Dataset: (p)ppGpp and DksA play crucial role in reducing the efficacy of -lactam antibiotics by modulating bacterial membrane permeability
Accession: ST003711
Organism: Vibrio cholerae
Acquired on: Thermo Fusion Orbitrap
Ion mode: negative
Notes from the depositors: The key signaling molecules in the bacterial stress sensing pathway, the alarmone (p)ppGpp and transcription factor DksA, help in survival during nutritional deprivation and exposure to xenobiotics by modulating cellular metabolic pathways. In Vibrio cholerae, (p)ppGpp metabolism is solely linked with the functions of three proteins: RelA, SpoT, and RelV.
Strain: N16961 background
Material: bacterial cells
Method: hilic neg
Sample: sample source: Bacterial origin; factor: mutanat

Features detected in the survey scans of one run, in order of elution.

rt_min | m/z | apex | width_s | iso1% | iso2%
3.33 | 498.9003 | 7.7e3 | 23 | - | -
3.33 | 512.9158 | 6.8e3 | 39 | - | -
3.36 | 378.9801 | 4.6e4 | 44 | 10 | -
3.36 | 951.1005 | 1.5e4 | 34 | - | -
3.36 | 687.0139 | 1.3e4 | 35 | - | -
3.36 | 163.0400 | 1.3e4 | 25 | - | -
3.36 | 222.0633 | 1.3e4 | 30 | - | -
3.36 | 220.0828 | 1.1e4 | 19 | - | -
3.36 | 796.9049 | 9.2e3 | 32 | - | -
3.36 | 868.8590 | 9.2e3 | 30 | - | -
3.36 | 522.9447 | 8.5e3 | 39 | - | -
3.36 | 649.0582 | 8.5e3 | 35 | - | -
3.36 | 415.9423 | 7.7e3 | 48 | - | -
3.36 | 532.9738 | 6.4e3 | 35 | - | -
3.36 | 733.0017 | 5.0e3 | 28 | - | -
3.39 | 195.8108 | 3.1e4 | 23 | - | -
3.39 | 720.9755 | 2.7e4 | 37 | 25 | -
3.39 | 352.0383 | 2.5e4 | 37 | - | -
3.39 | 199.8050 | 2.3e4 | 19 | - | -
3.39 | 722.9911 | 1.1e4 | 35 | - | -
3.39 | 721.9967 | 7.6e3 | 23 | - | -
3.39 | 357.2145 | 7.6e3 | 9 | - | -
3.39 | 345.0013 | 6.8e3 | 35 | - | -
3.39 | 740.9783 | 6.7e3 | 21 | - | -
3.39 | 672.3577 | 5.6e3 | 30 | - | -
3.39 | 759.9530 | 5.3e3 | 21 | - | -
3.39 | 363.0059 | 5.1e3 | 21 | - | -
3.39 | 201.8020 | 5.0e3 | 18 | - | -
3.42 | 718.9966 | 2.3e4 | 30 | 26 | -
3.42 | 953.1012 | 1.2e4 | 32 | - | -
3.42 | 174.9779 | 9.5e3 | 11 | - | -
3.42 | 760.9468 | 8.8e3 | 34 | - | -
3.42 | 397.0801 | 6.7e3 | 41 | - | -
3.42 | 576.1121 | 5.8e3 | 23 | - | -
3.42 | 399.0773 | 5.7e3 | 35 | - | -
3.42 | 913.1443 | 5.2e3 | 28 | - | -
3.45 | 99.0086 | 5.4e4 | 16 | - | -
3.45 | 173.0567 | 2.3e4 | 21 | - | -
3.45 | 190.9519 | 1.9e4 | 16 | - | -
3.45 | 879.1676 | 1.9e4 | 34 | 33 | -
3.45 | 496.9887 | 1.2e4 | 12 | - | -
3.45 | 228.9078 | 8.4e3 | 11 | - | -
3.45 | 498.9859 | 8.2e3 | 11 | - | -
3.45 | 742.9758 | 8.0e3 | 34 | - | -
3.45 | 277.8610 | 8.0e3 | 14 | - | -
3.45 | 461.0123 | 7.5e3 | 12 | - | -
3.45 | 167.0210 | 7.2e3 | 16 | - | -
3.45 | 279.8580 | 6.8e3 | 12 | - | -
3.45 | 257.0283 | 6.4e3 | 9 | - | -
3.45 | 238.9368 | 6.0e3 | 12 | - | -
3.45 | 703.0225 | 5.9e3 | 23 | - | -
3.45 | 658.0748 | 5.1e3 | 28 | - | -
3.45 | 840.2150 | 5.0e3 | 25 | - | -
3.48 | 128.9594 | 4.1e4 | 34 | - | -
3.48 | 423.0562 | 3.5e4 | 14 | 18 | -
3.48 | 152.9957 | 1.8e4 | 7 | - | -
3.48 | 267.1142 | 1.7e4 | 18 | - | -
3.48 | 459.0330 | 1.2e4 | 12 | - | -
3.48 | 705.0015 | 1.0e4 | 34 | - | -
3.48 | 273.0014 | 8.9e3 | 11 | - | -
3.48 | 989.0754 | 8.5e3 | 25 | - | -
3.48 | 669.0428 | 8.4e3 | 34 | - | -
3.48 | 595.1102 | 7.6e3 | 28 | - | -
3.48 | 407.0823 | 6.7e3 | 7 | - | -
3.48 | 653.1809 | 6.3e3 | 12 | - | -
3.48 | 461.0302 | 4.9e3 | 11 | - | -
3.51 | 335.0611 | 3.4e4 | 37 | - | -
3.51 | 269.0809 | 3.3e4 | 35 | - | -
3.51 | 631.0692 | 2.2e4 | 37 | - | -
3.51 | 593.1131 | 1.8e4 | 35 | - | -
3.51 | 915.1227 | 1.7e4 | 34 | 40 | -
3.51 | 192.9489 | 7.4e3 | 9 | - | -
3.51 | 745.0204 | 6.3e3 | 30 | - | -
3.51 | 729.0932 | 5.9e3 | 9 | - | -
3.54 | 877.1682 | 5.0e4 | 34 | 41 | -
3.54 | 575.1075 | 1.9e4 | 34 | - | -
3.54 | 657.0719 | 1.8e4 | 35 | - | -
3.54 | 267.1303 | 1.5e4 | 14 | - | -
3.54 | 861.1939 | 6.6e3 | 32 | - | -
3.54 | 953.0773 | 6.1e3 | 9 | - | -
3.54 | 266.8162 | 5.9e3 | 34 | - | -
3.54 | 508.9290 | 5.3e3 | 34 | - | -
3.57 | 188.0928 | 3.7e4 | 9 | - | -
3.57 | 267.0187 | 2.2e4 | 30 | - | -
3.57 | 463.0278 | 1.7e4 | 37 | - | -
3.57 | 353.0333 | 1.5e4 | 35 | - | -
3.57 | 267.0317 | 1.3e4 | 14 | - | -
3.57 | 267.3304 | 7.6e3 | 30 | - | -
3.57 | 636.1062 | 6.5e3 | 32 | - | -
3.60 | 342.0095 | 3.7e4 | 39 | - | -
3.60 | 803.2356 | 3.7e4 | 32 | 35 | -
3.60 | 611.0840 | 3.6e4 | 37 | - | -
3.60 | 557.1365 | 2.6e4 | 35 | 24 | -
3.60 | 267.1270 | 2.5e4 | 35 | - | -
3.60 | 610.0909 | 2.2e4 | 35 | - | -
3.60 | 671.0876 | 1.6e4 | 34 | - | -
3.60 | 267.0266 | 1.2e4 | 11 | - | -
3.60 | 126.0195 | 5.7e3 | 11 | - | -
3.60 | 798.0921 | 5.4e3 | 9 | - | -
3.60 | 655.1136 | 5.1e3 | 32 | - | -
